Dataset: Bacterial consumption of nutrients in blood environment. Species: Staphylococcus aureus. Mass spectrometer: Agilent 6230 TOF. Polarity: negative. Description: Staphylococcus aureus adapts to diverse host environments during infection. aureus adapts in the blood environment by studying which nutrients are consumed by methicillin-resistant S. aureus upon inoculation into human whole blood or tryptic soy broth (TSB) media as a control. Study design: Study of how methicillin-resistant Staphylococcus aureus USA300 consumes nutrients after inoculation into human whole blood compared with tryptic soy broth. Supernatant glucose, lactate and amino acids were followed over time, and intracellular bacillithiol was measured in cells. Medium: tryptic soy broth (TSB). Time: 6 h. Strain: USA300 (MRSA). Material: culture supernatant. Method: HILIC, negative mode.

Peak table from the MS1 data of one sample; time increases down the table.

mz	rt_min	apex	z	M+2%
670.355	12.67	6.8e3	-	-
660.807	12.69	4.1e4	2	-
671.798	12.69	2.4e4	2	-
589.781	12.69	9.6e3	-	-
1179.562	12.69	9.5e3	-	-
600.268	12.69	6.1e3	2	-
327.097	12.72	6.7e3	-	-
801.409	12.74	5.1e4	1	11
291.120	12.74	4.2e4	-	-
823.391	12.74	2.8e4	1	-
444.210	12.74	2.6e4	1	-
892.397	12.74	2.2e4	1	-
581.305	12.74	1.6e4	1	-
1158.093	12.74	1.1e4	1	-
845.374	12.74	8.2e3	-	-
800.386	12.74	5.9e3	-	-
629.361	12.75	4.6e4	-	-
674.324	12.75	2.0e4	-	-
340.115	12.75	1.5e4	-	-
350.143	12.75	1.3e4	-	-
742.444	12.75	1.2e4	-	-
542.239	12.75	1.1e4	-	-
883.411	12.75	8.3e3	-	-
342.113	12.75	6.9e3	-	-
522.256	12.75	5.8e3	-	-
381.223	12.77	3.0e4	-	-
473.307	12.77	2.5e4	-	-
586.391	12.77	2.5e4	-	-
383.205	12.77	2.0e4	-	-
435.244	12.77	1.7e4	-	-
525.279	12.77	1.4e4	-	-
154.972	12.77	1.3e4	-	-
369.188	12.77	1.1e4	-	-
557.293	12.77	1.1e4	-	-
884.453	12.77	8.5e3	1	-
639.298	12.77	7.1e3	1	-
548.327	12.77	6.7e3	-	-
482.269	12.77	6.6e3	-	-
530.294	12.79	3.6e4	-	-
309.168	12.79	2.7e4	-	-
475.287	12.79	2.6e4	1	-
273.192	12.79	2.4e4	-	-
422.252	12.79	2.2e4	-	-
511.277	12.79	1.8e4	-	-
417.201	12.79	1.7e4	-	-
387.185	12.79	1.0e4	-	-
408.236	12.79	9.7e3	-	-
311.166	12.79	9.6e3	-	-
479.272	12.79	9.3e3	-	-
523.296	12.79	7.3e3	-	-
386.275	12.79	7.2e3	-	-
353.194	12.79	6.9e3	-	-
644.341	12.79	6.8e3	-	-
424.248	12.79	6.8e3	-	-
633.341	12.79	6.6e3	-	-
452.260	12.79	6.5e3	-	-
137.001	12.79	6.4e3	-	-
410.216	12.80	4.2e4	-	-
446.192	12.80	2.3e4	-	-
579.324	12.80	1.9e4	1	-
550.256	12.80	1.4e4	-	-
204.969	12.80	1.2e4	-	-
606.288	12.80	1.1e4	1	-
380.206	12.80	1.0e4	-	-
448.190	12.80	8.9e3	-	-
389.171	12.80	7.6e3	-	-
772.403	12.80	6.1e3	-	-
210.964	12.82	1.1e4	-	-
593.339	12.82	1.0e4	-	-
581.288	12.82	9.9e3	-	-
170.832	12.84	3.7e4	-	-
172.830	12.84	2.8e4	-	-
168.835	12.84	2.5e4	-	-
528.269	12.84	1.4e4	1	-
174.828	12.84	1.3e4	-	-
501.260	12.85	7.3e3	-	-
677.368	12.85	6.4e3	-	-
805.431	12.87	2.1e4	1	-
434.228	12.87	9.9e3	-	-
574.190	12.89	1.8e4	1	46
754.331	12.89	1.1e4	1	-
705.231	12.89	6.9e3	1	-
388.173	12.89	6.9e3	-	-
632.150	12.89	5.8e3	-	-
776.313	12.89	5.7e3	1	-
1007.473	12.94	5.7e3	-	-
399.236	12.95	9.0e3	-	-
499.171	12.95	5.7e3	-	-
485.225	12.99	1.5e4	1	-
663.266	12.99	8.2e3	1	-
838.453	12.99	7.8e3	2	-
1011.509	13.00	2.2e4	1	22
1033.490	13.00	1.5e4	-	-
154.915	13.00	5.8e3	-	-
208.933	13.04	1.6e4	-	-
781.422	13.05	1.5e4	1	53
136.888	13.05	1.1e4	-	-
136.862	13.05	9.8e3	-	-
885.505	13.09	7.7e3	1	-
757.446	13.10	3.9e4	1	11
296.942	13.10	9.5e3	-	-
592.275	13.10	6.1e3	2	-
324.941	13.12	2.2e4	-	-
246.959	13.15	2.2e4	-	-
168.948	13.15	1.9e4	-	-
90.139	13.15	1.2e4	-	-
622.284	13.15	7.6e3	-	-
207.974	13.15	6.3e3	-	-
196.943	13.17	3.1e4	-	-
214.960	13.17	1.9e4	-	-
212.963	13.17	1.8e4	-	-
198.942	13.17	1.2e4	-	-
232.939	13.17	7.0e3	-	-
242.958	13.17	6.7e3	-	-
152.978	13.19	9.1e3	-	-
111.865	13.22	5.9e3	-	-
246.925	13.24	2.9e4	-	-
272.964	13.24	6.8e3	-	-
222.983	13.25	7.9e3	-	-
254.966	13.25	5.9e3	-	-
218.961	13.27	8.9e3	-	-
134.890	13.29	3.4e4	-	-
274.952	13.29	1.6e4	-	-
264.938	13.29	1.1e4	-	-
252.990	13.29	7.2e3	-	-
308.938	13.30	1.8e4	1	-
291.942	13.30	9.4e3	-	-
218.956	13.30	9.2e3	-	-
335.059	13.32	1.8e4	1	-
222.902	13.32	7.9e3	-	-
252.986	13.34	7.5e3	-	-
298.917	13.34	7.5e3	-	-
314.925	13.34	6.6e3	-	-
414.980	13.34	6.2e3	-	-
220.960	13.34	6.0e3	-	-
357.035	13.35	1.2e4	1	-
267.847	13.35	1.1e4	-	-
296.975	13.35	9.9e3	-	-
292.939	13.35	7.9e3	-	-
90.136	13.39	1.2e4	-	-
186.916	13.39	7.4e3	-	-
232.933	13.39	6.4e3	-	-
217.864	13.40	8.1e3	-	-
236.959	13.44	1.0e4	-	-
218.960	13.44	1.0e4	-	-
985.460	13.45	7.2e3	2	-
1050.983	13.50	8.5e3	2	-
174.977	13.55	6.5e3	-	-
220.924	13.55	6.0e3	-	-
265.850	13.57	1.7e4	-	-
298.911	13.57	7.1e3	-	-
144.922	13.59	3.8e4	1	-
112.937	13.59	1.6e4	-	-
215.869	13.59	1.2e4	-	-
236.955	13.59	7.6e3	-	-
228.974	13.64	2.3e4	-	-
154.904	13.67	6.6e3	-	-
296.905	13.69	1.5e4	-	-
252.987	13.69	6.0e3	-	-
259.815	13.72	5.1e4	-	-
210.957	13.74	1.9e4	-	-
299.837	13.74	8.2e3	-	-
166.832	13.75	1.6e4	-	-
155.866	13.75	8.1e3	-	-
137.006	13.75	7.5e3	-	-
252.984	13.75	6.9e3	-	-
198.949	13.75	5.8e3	-	-
261.812	13.77	8.3e3	-	-
298.906	13.77	7.2e3	-	-
210.960	13.80	2.4e4	-	-
236.966	13.80	1.0e4	-	-
212.962	13.80	9.7e3	-	-
153.867	13.82	1.0e4	-	-
280.937	13.84	1.6e4	-	-
253.827	13.84	1.1e4	-	-
174.977	13.89	6.7e3	-	-
111.867	13.89	6.6e3	-	-
90.130	13.94	1.2e4	-	-
135.028	13.94	6.0e3	-	-
374.922	13.99	1.6e4	1	-
116.927	14.00	1.3e4	-	-
296.907	14.02	1.4e4	-	-
167.835	14.05	1.1e4	-	-
222.894	14.05	5.8e3	-	-
111.869	14.07	6.6e3	-	-
209.932	14.07	6.1e3	-	-
258.818	14.10	1.2e4	-	-
236.963	14.14	8.3e3	-	-
357.028	14.15	9.4e3	-	-
174.977	14.15	7.0e3	-	-
156.014	14.15	6.6e3	-	-
219.848	14.15	6.0e3	-	-
154.899	14.19	7.2e3	-	-
162.907	14.29	2.2e4	-	-
165.837	14.32	5.8e3	-	-
243.820	14.32	5.7e3	-	-
90.137	14.40	1.2e4	-	-
252.986	14.40	6.1e3	-	-
236.965	14.45	9.0e3	-	-
298.902	14.45	6.8e3	-	-
228.975	14.47	1.9e4	-	-
212.963	14.47	7.5e3	-	-
176.826	14.50	6.7e3	-	-
357.020	14.55	8.7e3	-	-
252.982	14.57	5.7e3	-	-
169.833	14.59	1.4e4	-	-
212.958	14.60	7.1e3	-	-
268.801	14.64	7.9e3	-	-
358.926	14.69	1.4e4	-	-
154.896	14.69	7.4e3	-	-
135.970	14.70	3.8e4	-	-
357.025	14.72	7.2e3	-	-
164.941	14.74	1.4e4	-	-
174.977	14.74	7.1e3	-	-
173.829	14.75	5.8e3	-	-
163.896	14.79	1.1e4	-	-
298.906	14.80	6.4e3	-	-
209.932	14.82	6.9e3	-	-
111.863	14.84	6.9e3	-	-
154.897	14.85	6.9e3	-	-
252.982	14.85	6.3e3	-	-
174.977	14.89	7.8e3	-	-
340.925	14.90	8.3e3	-	-
212.964	14.90	6.8e3	-	-
269.130	14.99	7.9e3	-	-
656.880	14.99	6.9e3	-	-
357.018	15.00	7.7e3	-	-
164.937	15.04	1.1e4	-	-
90.130	15.05	1.2e4	-	-
298.902	15.05	6.8e3	-	-
212.959	15.05	6.7e3	-	-
330.920	15.12	1.5e4	-	-
91.633	15.12	6.2e3	-	-
62.988	15.17	6.0e3	-	-
137.006	15.22	7.0e3	-	-
112.937	15.24	1.3e4	-	-
213.879	15.24	7.9e3	-	-
252.985	15.29	6.4e3	-	-
488.986	15.32	5.9e3	-	-
298.903	15.34	7.0e3	-	-
478.955	15.35	6.1e3	-	-
317.829	15.37	1.6e4	-	-
175.980	15.37	1.3e4	-	-
199.803	15.40	2.7e4	-	-
174.827	15.40	2.4e4	1	-
172.830	15.42	4.7e4	-	-
158.845	15.42	2.7e4	-	-
315.832	15.42	2.2e4	-	-
189.857	15.42	1.7e4	-	-
301.834	15.42	6.4e3	-	-
296.972	15.42	6.2e3	-	-
195.809	15.44	4.6e4	-	-
187.860	15.44	2.6e4	-	-
238.858	15.44	1.6e4	-	-
201.801	15.44	7.1e3	-	-
203.843	15.44	7.1e3	-	-
157.863	15.44	7.1e3	-	-
168.835	15.45	4.1e4	-	-
171.831	15.45	1.1e4	-	-
357.919	15.45	5.9e3	-	-
240.854	15.47	1.1e4	-	-
174.978	15.49	8.0e3	-	-
136.862	15.50	1.2e4	-	-
112.937	15.52	1.5e4	-	-
236.964	15.52	9.9e3	-	-
357.026	15.52	8.1e3	-	-
192.939	15.54	7.1e3	-	-
90.139	15.55	1.3e4	-	-
91.568	15.57	6.9e3	-	-
164.941	15.62	1.7e4	-	-
103.974	15.62	1.1e4	-	-
204.969	15.64	8.4e3	-	-
298.892	15.64	7.8e3	-	-
286.027	15.64	5.8e3	-	-
129.975	15.65	2.9e4	-	-
228.973	15.65	1.4e4	-	-
153.973	15.65	7.8e3	-	-
174.956	15.65	6.6e3	-	-
232.921	15.65	5.7e3	-	-
154.971	15.67	6.8e3	-	-
198.960	15.67	6.0e3	-	-
90.129	15.69	1.3e4	-	-
154.896	15.69	8.2e3	-	-
374.915	15.72	6.8e3	-	-
98.959	15.74	6.2e3	-	-
168.948	15.74	6.1e3	-	-
212.961	15.75	7.6e3	-	-
272.957	15.77	6.1e3	-	-
237.956	15.85	7.7e3	-	-
168.952	15.87	6.5e3	-	-
374.919	15.89	8.8e3	-	-
314.923	15.90	6.6e3	-	-
211.930	15.90	6.4e3	-	-
358.926	15.92	1.2e4	-	-
298.903	15.92	6.4e3	-	-
222.889	15.92	6.3e3	-	-
154.896	15.95	6.9e3	-	-
253.828	15.97	6.6e3	-	-
168.948	16.00	6.0e3	-	-
324.936	16.00	5.8e3	-	-
134.889	16.02	1.1e4	-	-
237.953	16.05	8.7e3	-	-
212.962	16.07	6.2e3	-	-
111.866	16.09	7.0e3	-	-
222.885	16.14	6.3e3	-	-
212.845	16.14	5.8e3	-	-
414.972	16.15	8.0e3	-	-
298.898	16.17	6.5e3	-	-
164.936	16.22	1.3e4	-	-
154.891	16.24	8.4e3	-	-
357.018	16.25	8.5e3	-	-
222.880	16.27	5.9e3	-	-
154.894	16.30	6.8e3	-	-
272.955	16.30	5.9e3	-	-
346.900	16.30	5.8e3	-	-
90.130	16.32	1.2e4	-	-
194.938	16.32	5.8e3	-	-
280.830	16.43	6.6e3	-	-
222.882	16.45	6.0e3	-	-
112.937	16.47	1.3e4	-	-
211.932	16.50	7.4e3	-	-
212.846	16.53	5.7e3	-	-
90.137	16.60	1.2e4	-	-
112.937	16.67	1.2e4	-	-
348.925	16.80	5.8e3	-	-
90.135	16.85	1.2e4	-	-
212.927	16.87	6.1e3	-	-
124.992	16.97	6.4e3	-	-
298.897	16.98	6.1e3	-	-
154.890	17.02	9.6e3	-	-
280.936	17.05	5.9e3	-	-
111.871	17.13	6.5e3	-	-
348.928	17.20	6.2e3	-	-
211.930	17.22	7.1e3	-	-
366.913	17.23	5.7e3	-	-
357.011	17.33	8.3e3	-	-
489.015	17.35	5.8e3	-	-
357.011	17.53	7.8e3	-	-
154.891	17.57	8.7e3	-	-
240.955	17.62	8.2e3	-	-
212.927	17.62	6.4e3	-	-
211.931	17.63	7.1e3	-	-
194.935	17.63	5.9e3	-	-
286.862	17.65	9.5e3	-	-
212.842	17.65	6.4e3	-	-
154.891	17.70	7.2e3	-	-
265.855	17.70	6.0e3	-	-
222.873	17.70	6.0e3	-	-
348.927	17.73	7.3e3	-	-
246.928	17.78	6.2e3	-	-
222.877	17.85	6.1e3	-	-
296.903	17.88	8.7e3	-	-
265.854	17.90	6.8e3	-	-
90.137	17.97	1.2e4	-	-
191.854	18.13	5.9e3	-	-
489.019	18.25	6.0e3	-	-
90.132	18.27	1.2e4	-	-
348.929	18.27	7.3e3	-	-
124.991	18.27	5.7e3	-	-
154.886	18.30	8.7e3	-	-
222.874	18.30	6.2e3	-	-
172.862	18.35	1.2e4	-	-
489.014	18.40	6.1e3	-	-
90.139	18.42	1.2e4	-	-
154.888	18.45	8.2e3	-	-
366.917	18.52	6.0e3	-	-
154.883	18.57	9.3e3	-	-
222.874	18.62	5.8e3	-	-
90.135	18.80	1.1e4	-	-
272.953	18.80	7.2e3	-	-
212.842	18.88	6.8e3	-	-
154.886	18.90	9.0e3	-	-
265.853	18.95	6.8e3	-	-
296.903	19.02	8.4e3	-	-
272.950	19.03	5.8e3	-	-
154.887	19.12	8.7e3	-	-
272.953	19.12	6.1e3	-	-
266.803	19.18	7.9e3	-	-
240.956	19.18	6.9e3	-	-
222.873	19.18	6.1e3	-	-
298.894	19.22	6.2e3	-	-
154.885	19.40	8.8e3	-	-
366.918	19.43	6.3e3	-	-
90.131	19.45	1.2e4	-	-
489.017	19.45	6.4e3	-	-
357.010	19.48	6.6e3	-	-
296.904	19.52	7.7e3	-	-
90.136	19.57	1.2e4	-	-
211.934	19.62	7.3e3	-	-
240.952	19.65	6.2e3	-	-
266.804	19.67	6.4e3	-	-
296.903	19.73	7.9e3	-	-
240.956	19.73	6.8e3	-	-
90.138	19.80	1.2e4	-	-
111.869	19.83	7.0e3	-	-
212.933	19.87	6.0e3	-	-
212.927	20.13	6.0e3	-	-
296.904	20.23	8.4e3	-	-
240.954	20.23	7.3e3	-	-
366.917	20.23	6.9e3	-	-
